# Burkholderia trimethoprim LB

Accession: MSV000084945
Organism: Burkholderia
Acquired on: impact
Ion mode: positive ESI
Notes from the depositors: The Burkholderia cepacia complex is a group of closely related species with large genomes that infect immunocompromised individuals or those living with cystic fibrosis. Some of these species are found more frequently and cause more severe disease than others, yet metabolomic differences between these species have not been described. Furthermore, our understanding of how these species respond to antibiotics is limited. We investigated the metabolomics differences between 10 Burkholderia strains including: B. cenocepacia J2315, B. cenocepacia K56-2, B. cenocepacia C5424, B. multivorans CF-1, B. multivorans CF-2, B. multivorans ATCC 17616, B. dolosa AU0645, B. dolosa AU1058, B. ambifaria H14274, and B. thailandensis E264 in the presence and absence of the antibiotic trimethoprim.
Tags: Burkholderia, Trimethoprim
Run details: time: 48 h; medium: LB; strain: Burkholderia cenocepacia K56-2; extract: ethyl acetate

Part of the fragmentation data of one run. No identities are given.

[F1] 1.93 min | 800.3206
280.096 (999), 540.212 (211), 540.714 (135), 410.154 (97), 281.099 (68), 410.655 (48), 541.215 (47), 283.104 (21), 345.076 (21), 261.122 (17), 282.094 (16), 411.157 (14), 541.715 (12), 670.271 (11)

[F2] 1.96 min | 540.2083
283.105 (999), 280.096 (336), 284.108 (80), 261.122 (75), 317.080 (73), 410.152 (69), 345.074 (59), 299.070 (51), 335.090 (35)

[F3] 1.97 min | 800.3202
280.096 (999), 540.212 (246), 540.713 (158), 410.154 (91), 281.099 (64), 541.213 (57), 410.655 (35), 345.074 (30), 282.093 (26), 261.122 (25), 283.105 (24), 670.269 (21), 541.718 (15), 670.773 (14)

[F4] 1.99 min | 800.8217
280.097 (999), 540.213 (242), 540.714 (173), 410.154 (104), 281.099 (93), 283.104 (82), 541.211 (56), 345.074 (40), 410.654 (35), 261.124 (26), 541.713 (23), 282.092 (23), 363.089 (22)

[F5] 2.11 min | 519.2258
259.115 (999), 261.123 (622), 260.120 (111), 136.075 (105), 258.126 (58), 70.065 (52)

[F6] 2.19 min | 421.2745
211.144 (999), 185.128 (225), 212.147 (136), 183.113 (92), 183.148 (53), 155.117 (35)

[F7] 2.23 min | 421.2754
211.144 (999), 185.128 (310), 212.147 (117), 183.149 (86), 86.096 (62), 183.112 (56), 70.065 (34), 155.117 (30)

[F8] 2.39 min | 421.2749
211.143 (999), 185.128 (188), 212.147 (112), 183.149 (53), 86.096 (50), 70.065 (25), 157.133 (21), 183.112 (20), 155.117 (19), 186.132 (19), 114.090 (15), 155.153 (15), 138.127 (14), 140.106 (11)

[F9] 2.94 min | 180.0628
94.065 (999), 180.065 (666), 135.091 (276), 155.117 (159), 77.038 (155), 138.055 (117), 136.075 (97), 120.044 (93), 163.086 (91), 95.068 (88), 93.057 (56), 122.083 (51), 136.098 (50), 127.123 (50)

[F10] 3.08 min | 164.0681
164.070 (999), 146.059 (115), 136.076 (79), 91.055 (72), 108.045 (71), 149.047 (69), 120.044 (69), 96.044 (62), 122.059 (62), 95.035 (61), 121.052 (52)

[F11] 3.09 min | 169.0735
169.075 (999), 167.117 (232), 115.053 (199), 149.107 (126), 137.107 (112), 121.075 (65), 134.083 (50)

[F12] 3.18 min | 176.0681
130.065 (999), 176.070 (220), 118.065 (220), 158.059 (172), 103.054 (113), 131.069 (85), 91.053 (52)

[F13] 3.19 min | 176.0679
130.065 (999), 118.064 (210), 176.070 (176), 158.059 (175), 103.054 (134), 131.068 (118), 77.038 (38), 128.049 (36), 132.045 (34)

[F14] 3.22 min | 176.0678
130.064 (999), 118.065 (215), 176.071 (177), 158.060 (165), 131.069 (128), 103.054 (94), 91.053 (47)

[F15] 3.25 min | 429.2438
211.143 (999), 219.111 (127), 212.147 (120), 233.125 (86), 183.149 (70), 220.107 (52), 86.096 (40), 120.081 (28)

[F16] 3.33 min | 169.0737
169.076 (999), 115.054 (153), 142.065 (64), 149.107 (44), 167.117 (44), 137.106 (36), 121.076 (25)

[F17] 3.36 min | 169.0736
169.075 (999), 115.054 (154), 167.117 (74), 142.064 (50), 149.107 (41)

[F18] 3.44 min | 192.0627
146.059 (999), 128.049 (410), 132.045 (104), 174.054 (94), 147.063 (80), 149.106 (65), 118.066 (62), 173.071 (60), 192.066 (49)

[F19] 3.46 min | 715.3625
313.106 (999), 295.095 (701), 331.117 (637), 505.232 (553), 523.244 (206), 506.236 (164), 314.111 (109), 296.098 (102), 332.119 (81), 524.245 (59), 84.959 (53), 267.102 (50), 285.114 (48), 249.091 (29)

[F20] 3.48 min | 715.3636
313.106 (999), 295.095 (771), 331.117 (669), 505.232 (649), 523.244 (249), 506.235 (202), 332.120 (112), 314.110 (110), 296.099 (106), 524.247 (64), 267.101 (54), 303.121 (42), 249.091 (37), 84.959 (34)

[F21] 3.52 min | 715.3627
313.108 (999), 295.097 (883), 331.117 (381), 296.099 (245), 314.110 (201), 249.091 (110), 267.101 (103), 505.233 (97), 84.960 (95), 332.121 (51), 285.112 (49), 523.244 (39), 297.100 (36), 315.110 (28)

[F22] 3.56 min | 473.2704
211.143 (999), 263.138 (214), 212.147 (107), 267.110 (103), 183.148 (62), 136.076 (50), 264.141 (38), 107.048 (29)

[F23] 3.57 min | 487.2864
211.143 (999), 277.153 (232), 212.147 (119), 136.075 (87), 245.128 (67), 183.147 (48), 70.065 (38), 86.097 (36), 485.251 (34)

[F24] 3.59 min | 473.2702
211.143 (999), 263.138 (274), 212.147 (129), 136.075 (101), 267.110 (77), 183.148 (43), 264.142 (40), 235.145 (38), 157.096 (23)

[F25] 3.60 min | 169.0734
169.075 (999), 115.054 (159), 142.065 (35), 116.055 (16), 167.118 (10), 140.049 (6), 167.060 (6), 143.068 (5), 141.055 (5)

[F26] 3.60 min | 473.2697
211.143 (999), 263.138 (229), 212.146 (122), 136.076 (80), 267.110 (78), 183.149 (44), 264.143 (34), 157.096 (25), 235.143 (23), 107.049 (22), 261.122 (19), 70.065 (18), 190.122 (17), 86.096 (16)

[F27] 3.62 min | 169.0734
169.075 (999), 115.054 (161), 142.064 (42), 116.056 (20), 167.118 (8), 141.056 (6), 140.049 (6)

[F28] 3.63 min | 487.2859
211.143 (999), 277.154 (261), 212.147 (117), 136.075 (84), 183.149 (51), 86.096 (50), 245.127 (43), 278.156 (36), 171.112 (31), 70.065 (20), 249.161 (18), 107.049 (16), 485.251 (14), 204.139 (11)

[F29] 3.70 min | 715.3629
313.107 (999), 295.096 (827), 505.233 (688), 331.117 (634), 523.243 (217), 506.235 (195), 314.110 (136), 296.099 (91), 332.120 (66), 524.248 (59), 84.960 (50), 267.102 (48), 249.090 (46), 303.122 (43)

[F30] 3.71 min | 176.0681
130.064 (999), 118.065 (240), 176.071 (196), 158.059 (129), 103.054 (94), 131.068 (84), 91.055 (44)

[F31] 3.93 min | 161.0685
161.070 (999), 118.064 (95), 134.060 (94), 144.043 (85), 116.049 (78), 91.054 (62), 120.043 (54), 89.038 (49)

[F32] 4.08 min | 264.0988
264.102 (999), 91.054 (103), 219.091 (100), 199.061 (94), 120.080 (92), 138.055 (67), 169.057 (61), 160.049 (56)

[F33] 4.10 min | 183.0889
183.091 (999), 115.054 (199), 142.064 (53), 168.068 (50), 160.051 (41), 169.057 (32), 91.055 (24), 151.046 (22), 142.041 (21), 116.057 (14), 167.060 (12), 140.049 (10), 129.068 (9), 143.068 (8)

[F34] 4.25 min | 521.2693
245.127 (999), 277.154 (155), 246.130 (131), 120.080 (108), 70.065 (71), 239.078 (71), 217.132 (46), 136.075 (45), 86.097 (31), 278.158 (31), 154.073 (25), 204.138 (20), 249.159 (19)

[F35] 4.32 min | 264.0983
264.101 (999), 118.039 (125), 91.054 (109), 120.080 (93), 160.052 (79), 245.128 (78), 219.089 (74), 199.062 (70), 151.045 (63), 190.057 (60), 142.041 (57)

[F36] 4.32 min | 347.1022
347.106 (999), 139.084 (129), 274.109 (121), 275.116 (73), 130.066 (49)

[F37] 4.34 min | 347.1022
347.106 (999), 139.084 (128), 274.110 (55)

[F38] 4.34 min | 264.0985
264.102 (999), 118.039 (143), 169.056 (111), 91.054 (95), 245.127 (94), 120.079 (82), 219.094 (69), 160.051 (69), 199.062 (67)

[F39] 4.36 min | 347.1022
347.107 (999), 139.083 (143), 196.093 (57), 274.108 (36)

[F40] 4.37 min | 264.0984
264.102 (999), 118.039 (135), 219.090 (113), 138.056 (95), 91.054 (94), 160.051 (89), 120.080 (86)

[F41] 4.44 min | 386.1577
264.102 (999), 301.086 (140), 283.073 (119), 319.097 (83), 245.128 (81), 120.081 (73), 265.104 (61), 160.052 (49)

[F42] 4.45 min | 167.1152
167.117 (999), 125.070 (592), 124.063 (191), 97.076 (176), 95.060 (88), 96.068 (52), 138.077 (36), 137.072 (33), 165.100 (33)

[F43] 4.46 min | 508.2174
267.110 (999), 264.101 (351), 245.128 (47), 268.113 (44), 386.161 (35), 265.104 (32), 283.076 (24), 386.662 (24), 301.085 (21)

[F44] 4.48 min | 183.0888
183.091 (999), 115.054 (195), 160.051 (137), 91.054 (108), 169.056 (107), 151.045 (78), 142.041 (58), 168.068 (57), 142.064 (48), 181.134 (33), 138.056 (24), 129.051 (18)

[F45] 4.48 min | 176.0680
130.065 (999), 148.075 (146), 176.070 (143), 103.054 (134), 131.068 (125), 118.064 (44)

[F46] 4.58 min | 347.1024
347.106 (999), 139.083 (115), 196.094 (33), 217.043 (15), 96.054 (15), 140.085 (11), 130.064 (10), 122.055 (10)

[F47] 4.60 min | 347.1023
347.106 (999), 139.084 (143), 196.094 (39), 217.043 (21)

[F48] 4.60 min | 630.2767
264.101 (999), 386.161 (292), 386.663 (119), 265.104 (63), 245.127 (43), 387.163 (28), 389.169 (22), 508.220 (22), 388.171 (19), 266.097 (13)

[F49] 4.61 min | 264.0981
264.100 (999), 262.096 (153), 91.054 (126), 169.058 (90), 217.076 (89), 199.062 (82)

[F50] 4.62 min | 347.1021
347.106 (999), 139.083 (136), 196.093 (34), 96.055 (15), 217.042 (14)

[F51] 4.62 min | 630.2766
264.101 (999), 386.162 (269), 386.663 (146), 265.104 (66), 387.164 (46), 245.126 (38), 266.099 (21), 347.106 (19), 508.220 (15), 389.170 (14)

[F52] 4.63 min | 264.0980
264.102 (999), 120.080 (123), 160.052 (116), 181.075 (97), 245.126 (92), 199.061 (92), 154.072 (92), 138.057 (86), 91.054 (82)

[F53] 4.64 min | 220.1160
152.056 (999), 164.056 (731), 220.118 (503), 125.045 (81), 153.058 (67), 165.059 (55), 136.062 (49), 135.029 (31), 218.136 (30)

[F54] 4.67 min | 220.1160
152.056 (999), 164.056 (774), 220.119 (509), 153.058 (72), 136.061 (64), 125.045 (63), 165.059 (50), 135.030 (37), 69.070 (22), 144.044 (21)

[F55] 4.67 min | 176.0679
130.065 (999), 103.054 (141), 176.070 (116), 131.067 (107), 148.075 (93), 174.037 (29), 128.049 (26), 118.064 (23)

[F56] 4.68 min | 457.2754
245.128 (999), 120.080 (147), 246.131 (145), 70.065 (71), 213.159 (71), 217.133 (48), 154.073 (38), 211.143 (30), 121.084 (19), 98.060 (16), 301.084 (13), 247.133 (12), 86.096 (12), 140.143 (11)

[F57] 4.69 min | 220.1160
152.056 (999), 164.056 (874), 220.119 (520), 125.046 (71), 153.058 (64), 165.058 (61), 136.061 (55), 135.029 (48), 108.018 (23)

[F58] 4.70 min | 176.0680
130.065 (999), 176.070 (150), 103.054 (117), 131.068 (102), 148.075 (67), 174.036 (24)

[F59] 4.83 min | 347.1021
347.106 (999), 139.084 (122), 130.064 (36), 196.094 (29), 217.043 (19), 96.055 (13)

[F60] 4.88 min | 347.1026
347.107 (999), 130.065 (140), 139.084 (125), 196.093 (50)

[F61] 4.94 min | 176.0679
130.064 (999), 176.070 (120), 131.068 (108), 103.054 (94), 174.036 (39), 77.038 (19)

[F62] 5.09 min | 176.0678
130.064 (999), 103.054 (128), 131.068 (101), 176.070 (88), 104.055 (19), 117.057 (13), 77.038 (13), 128.049 (12)

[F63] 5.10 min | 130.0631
130.065 (999), 103.054 (240), 77.039 (157), 128.049 (47)

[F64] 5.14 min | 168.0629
168.065 (999), 126.054 (224), 150.054 (150), 138.079 (138), 122.059 (105), 109.075 (74), 94.065 (60), 137.070 (53), 166.085 (41)

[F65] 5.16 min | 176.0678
130.064 (999), 174.037 (144), 176.070 (107), 103.054 (105), 131.068 (105), 173.029 (51), 117.058 (23), 148.075 (19), 77.038 (19), 91.053 (18), 147.079 (18)

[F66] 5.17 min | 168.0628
168.065 (999), 126.054 (229), 150.054 (191), 122.059 (135), 94.064 (47), 109.075 (44), 138.079 (42)

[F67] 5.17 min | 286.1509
130.065 (999), 131.068 (123), 286.154 (109), 284.140 (47)

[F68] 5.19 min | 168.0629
168.065 (999), 126.055 (176), 150.054 (173), 122.059 (103), 94.064 (41)

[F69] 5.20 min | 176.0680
130.064 (999), 174.037 (367), 173.029 (155), 103.054 (152), 131.068 (138), 176.069 (80), 91.055 (50), 117.057 (45)

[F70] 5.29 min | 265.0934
265.096 (999), 206.083 (467), 207.089 (202), 247.086 (176), 219.091 (153), 167.061 (80), 248.091 (51), 235.086 (44), 185.069 (44)

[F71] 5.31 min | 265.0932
265.097 (999), 206.083 (458), 247.086 (174), 207.089 (144), 219.091 (135), 167.060 (81), 248.092 (60), 185.070 (44), 235.086 (43), 220.095 (32), 208.095 (30)

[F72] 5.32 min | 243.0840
243.087 (999), 198.066 (626), 172.086 (566), 170.071 (163), 216.076 (151), 145.076 (131), 199.069 (79), 173.089 (66), 130.065 (65), 200.081 (58), 120.080 (46), 103.054 (42), 157.063 (38), 118.065 (33)

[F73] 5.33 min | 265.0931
265.096 (999), 206.083 (485), 207.088 (168), 247.085 (157), 219.090 (122), 167.059 (65), 248.090 (51), 235.085 (43), 185.070 (29), 208.095 (27), 220.093 (21), 243.087 (16)

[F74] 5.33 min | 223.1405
223.143 (999), 205.132 (561), 122.083 (422), 177.138 (348), 123.091 (342), 121.075 (327), 135.091 (150), 136.098 (92), 206.137 (76), 163.122 (76), 221.070 (67), 80.049 (64), 149.106 (57), 178.140 (55)

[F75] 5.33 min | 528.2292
243.087 (999), 130.065 (214), 286.154 (180), 244.090 (125), 229.155 (72), 70.065 (39)

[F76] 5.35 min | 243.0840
243.087 (999), 198.066 (656), 172.086 (623), 170.071 (176), 216.076 (154), 145.076 (135), 199.069 (83), 173.089 (71), 130.064 (67), 200.081 (56), 103.054 (48), 118.065 (38), 120.080 (36), 157.064 (30)

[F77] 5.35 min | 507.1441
265.069 (999), 229.154 (190), 266.071 (120), 136.076 (65), 243.088 (61), 230.157 (51), 70.065 (41)

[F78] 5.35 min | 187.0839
187.086 (999), 119.049 (105), 120.044 (76), 91.054 (67), 159.091 (48), 86.097 (29)

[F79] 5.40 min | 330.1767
199.106 (999), 86.096 (279), 217.096 (211), 158.083 (177), 330.180 (162), 303.101 (126), 285.090 (118), 321.112 (97), 200.110 (86), 171.090 (77), 132.079 (65), 144.079 (60), 171.111 (52), 218.099 (36)

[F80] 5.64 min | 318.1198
318.123 (999), 171.091 (150), 182.083 (140), 273.102 (90), 130.065 (86), 316.165 (72), 298.155 (64), 274.133 (57), 158.059 (49), 157.075 (43)

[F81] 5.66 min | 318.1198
318.123 (999), 171.091 (142), 273.103 (101), 182.082 (97), 316.166 (83), 298.154 (63), 157.075 (51)

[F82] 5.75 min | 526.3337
130.064 (999), 300.170 (614), 301.174 (101), 131.068 (87), 227.175 (45), 132.080 (37), 229.153 (30), 155.081 (21), 170.058 (20), 159.091 (19)

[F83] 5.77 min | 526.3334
130.065 (999), 300.170 (546), 131.068 (102), 301.172 (91), 227.175 (45), 132.080 (38), 86.096 (26), 229.153 (26), 170.060 (25), 70.066 (18)

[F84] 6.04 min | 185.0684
185.070 (999), 167.060 (587), 140.049 (314), 130.064 (137), 183.090 (93), 157.076 (58), 168.062 (51)

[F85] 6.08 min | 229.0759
229.078 (999), 214.055 (914), 182.084 (190), 215.058 (128), 181.076 (124), 122.084 (110), 107.049 (50), 227.175 (42), 173.029 (36), 170.085 (32), 123.090 (29), 216.049 (28), 183.088 (27), 213.048 (25)

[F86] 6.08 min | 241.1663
241.169 (999), 91.054 (105), 185.108 (71), 186.114 (64), 124.112 (31)

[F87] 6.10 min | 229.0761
214.055 (999), 229.078 (988), 182.083 (201), 215.058 (169), 181.075 (130), 122.083 (71), 216.052 (45), 173.027 (39), 107.048 (37), 170.082 (34), 154.064 (33), 183.088 (31), 123.091 (30), 227.175 (28)

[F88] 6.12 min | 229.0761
229.079 (999), 214.055 (983), 182.083 (214), 181.076 (128), 215.058 (124), 122.083 (85), 107.049 (53), 154.064 (50), 227.081 (43), 173.028 (43), 216.052 (37), 183.088 (33), 170.083 (33), 86.096 (27)

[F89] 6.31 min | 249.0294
120.044 (999), 249.032 (211), 92.049 (183), 121.047 (81), 111.985 (49), 129.994 (39)

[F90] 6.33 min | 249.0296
120.044 (999), 92.049 (222), 249.032 (166), 121.047 (76), 111.985 (65), 231.023 (48)

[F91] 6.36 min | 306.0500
120.044 (999), 306.054 (243), 263.081 (228), 249.031 (149), 260.048 (127), 141.012 (115), 92.049 (109), 111.985 (107), 206.083 (84), 121.047 (71), 231.020 (67), 291.073 (52), 187.016 (50)
